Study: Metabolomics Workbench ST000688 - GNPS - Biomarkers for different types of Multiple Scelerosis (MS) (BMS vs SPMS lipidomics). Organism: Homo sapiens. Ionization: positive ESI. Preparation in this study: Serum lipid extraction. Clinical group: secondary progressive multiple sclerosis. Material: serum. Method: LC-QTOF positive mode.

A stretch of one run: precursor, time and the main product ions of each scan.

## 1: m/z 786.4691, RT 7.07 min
[86.0972,4]
[124.9996,7]
[184.0724,100]
[184.9564,8]
[524.3712,5]
[784.0715,16]

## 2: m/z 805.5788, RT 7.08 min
[124.9991,1]
[184.0727,14]
[185.0762,1]
[502.3291,12]
[503.3340,1]
[504.3108,1]
[506.2920,1]
[506.3610,9]
[507.3639,2]
[524.3699,1]
[603.5358,3]
[622.4860,1]
[622.5499,2]
[663.4386,4]
[663.9409,1]
[664.2744,1]
[664.5754,1]
[665.4606,1]
[746.4935,1]
[746.5302,3]
[786.6053,8]
[805.5755,100]

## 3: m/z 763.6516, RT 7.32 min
[124.9997,6]
[184.0726,100]
[185.0755,43]
[761.1426,8]

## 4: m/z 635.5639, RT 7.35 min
[261.2211,3]
[262.2228,3]
[335.2581,10]
[336.2612,10]
[337.2726,22]
[338.2773,27]
[339.2892,15]
[340.2909,17]
[600.5058,100]
[618.5166,52]

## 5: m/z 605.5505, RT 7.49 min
[57.0716,1]
[147.1160,1]
[159.0798,2]
[213.1629,2]
[215.1416,4]
[223.0505,7]
[225.0667,1]
[241.0625,1]
[243.1731,2]
[264.2686,2]
[265.2715,1]
[271.2047,9]
[279.1142,25]
[297.1245,4]
[335.1770,19]
[343.0872,3]
[361.0971,2]
[399.1538,1]
[437.1268,1]
[493.1903,4]
[549.2535,5]
[605.5508,100]

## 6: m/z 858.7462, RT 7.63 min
[86.0969,5]
[146.9819,1]
[184.0728,6]
[185.0772,1]
[198.0883,3]
[653.5459,1]
[675.5309,12]
[787.6746,6]
[798.5214,1]
[799.5253,16]
[799.5724,1]
[800.6403,1]
[800.6776,2]
[825.6472,1]
[825.6759,1]
[829.1472,1]
[855.8376,1]
[855.9771,1]
[858.7421,100]

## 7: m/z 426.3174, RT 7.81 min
[86.0976,3]
[95.0919,1]
[118.9201,3]
[136.9319,2]
[162.9460,20]
[166.0591,1]
[180.9568,3]
[184.0719,3]
[222.0189,3]
[240.0303,5]
[264.2689,20]
[265.2712,1]
[294.1974,1]
[307.2036,1]
[374.3799,1]
[383.1626,1]
[396.7883,1]
[400.1870,1]
[404.3194,2]
[417.3153,20]
[417.8161,8]
[426.3206,100]

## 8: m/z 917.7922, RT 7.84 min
[104.1058,4]
[652.6046,9]
[754.5582,3]
[776.5969,20]
[835.6691,84]
[917.7910,100]

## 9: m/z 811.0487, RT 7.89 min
[146.9807,3]
[184.0729,100]
[185.0758,6]
[264.2681,21]
[265.2718,6]
[612.6083,4]
[613.6109,7]
[626.5848,10]
[627.5884,56]
[628.5341,5]
[628.5923,36]
[630.6190,20]
[631.6227,25]
[649.6318,4]
[750.5772,7]
[751.5812,82]
[752.5312,7]
[752.5850,83]
[787.6722,4]
[792.6713,35]
[793.6753,69]

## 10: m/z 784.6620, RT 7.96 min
[184.0734,100]
[185.0774,4]
[236.2357,4]
[264.2677,8]
[309.2791,3]
[579.5374,4]
[586.5936,10]
[601.5128,6]
[604.6044,24]
[622.6117,4]
[643.6022,6]
[725.5081,15]
[766.6586,53]
[782.0677,3]
[784.6623,22]

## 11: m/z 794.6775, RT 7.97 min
[146.9806,1]
[184.0728,36]
[185.0725,1]
[263.2573,2]
[264.2677,4]
[265.2696,3]
[389.3065,4]
[605.6111,1]
[610.6166,2]
[611.5349,2]
[611.6192,4]
[613.6136,1]
[614.6154,2]
[632.6183,1]
[653.5909,3]
[699.2747,2]
[735.5329,14]
[735.6065,11]
[794.6785,100]

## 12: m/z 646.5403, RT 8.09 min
[250.2532,2]
[262.2528,23]
[264.2691,7]
[280.2643,3]
[341.3024,2]
[610.5904,6]
[628.6031,54]
[643.5278,4]
[646.5398,100]
